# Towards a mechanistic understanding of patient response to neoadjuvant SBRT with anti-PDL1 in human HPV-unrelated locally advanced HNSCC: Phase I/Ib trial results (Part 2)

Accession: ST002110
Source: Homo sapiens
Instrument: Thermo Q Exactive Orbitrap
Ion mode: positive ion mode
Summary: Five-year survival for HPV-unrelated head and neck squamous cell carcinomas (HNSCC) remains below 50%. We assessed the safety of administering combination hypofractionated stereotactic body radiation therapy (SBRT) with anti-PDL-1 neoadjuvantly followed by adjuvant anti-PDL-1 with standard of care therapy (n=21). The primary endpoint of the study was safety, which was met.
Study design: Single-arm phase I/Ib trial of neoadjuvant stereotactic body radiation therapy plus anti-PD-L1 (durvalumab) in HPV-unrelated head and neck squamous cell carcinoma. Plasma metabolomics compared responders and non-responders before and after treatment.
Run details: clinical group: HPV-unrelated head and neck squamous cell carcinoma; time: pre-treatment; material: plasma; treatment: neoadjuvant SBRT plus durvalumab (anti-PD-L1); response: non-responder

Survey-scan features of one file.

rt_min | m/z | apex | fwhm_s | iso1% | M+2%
2.17 | 428.373 | 3.9e4 | 3 | - | -
2.17 | 847.506 | 4.6e3 | 5 | - | -
2.17 | 186.980 | 5.8e3 | 5 | - | -
2.18 | 307.187 | 9.6e3 | 2 | - | -
2.19 | 360.362 | 8.3e3 | 3 | - | -
2.21 | 104.952 | 1.3e4 | 2 | - | -
2.22 | 74.096 | 6.6e4 | 3 | - | -
2.22 | 281.164 | 5.4e4 | 2 | 21 | -
2.22 | 848.521 | 1.3e4 | 6 | - | -
2.22 | 872.520 | 8.1e3 | 7 | - | -
2.23 | 144.837 | 1.7e4 | 12 | - | -
2.23 | 145.126 | 1.6e4 | 14 | - | -
2.24 | 144.931 | 1.7e4 | 11 | - | -
2.24 | 145.022 | 1.5e4 | 6 | - | -
2.24 | 145.041 | 1.3e4 | 9 | - | -
2.24 | 102.947 | 6.9e3 | 4 | - | -
2.25 | 171.943 | 5.1e4 | 16 | - | -
2.25 | 80.948 | 4.5e4 | 5 | - | -
2.25 | 820.490 | 4.2e4 | 3 | - | -
2.25 | 129.958 | 2.8e4 | 4 | - | -
2.25 | 429.372 | 2.7e4 | 6 | - | -
2.25 | 148.981 | 1.4e4 | 19 | - | -
2.25 | 144.894 | 9.0e3 | 4 | - | -
2.25 | 84.081 | 1.9e5 | 3 | - | -
2.25 | 81.045 | 1.8e5 | 1 | - | -
2.25 | 113.071 | 1.5e5 | 2 | - | -
2.25 | 84.064 | 1.2e5 | 3 | - | -
2.25 | 95.060 | 6.2e4 | 1 | - | -
2.25 | 97.076 | 4.8e4 | 1 | - | -
2.25 | 253.227 | 2.5e4 | 3 | - | -
2.25 | 133.960 | 2.1e4 | 7 | - | -
2.25 | 430.378 | 1.6e4 | 6 | - | -
2.25 | 145.033 | 1.6e4 | 9 | - | -
2.25 | 102.074 | 1.2e4 | 1 | - | -
2.25 | 125.090 | 8.3e3 | 5 | - | -
2.26 | 105.042 | 3.0e5 | 7 | - | -
2.26 | 104.107 | 2.7e4 | 3 | - | -
2.26 | 144.933 | 1.4e4 | 7 | - | -
2.26 | 145.031 | 1.3e4 | 11 | - | -
2.27 | 186.008 | 2.1e4 | 7 | - | -
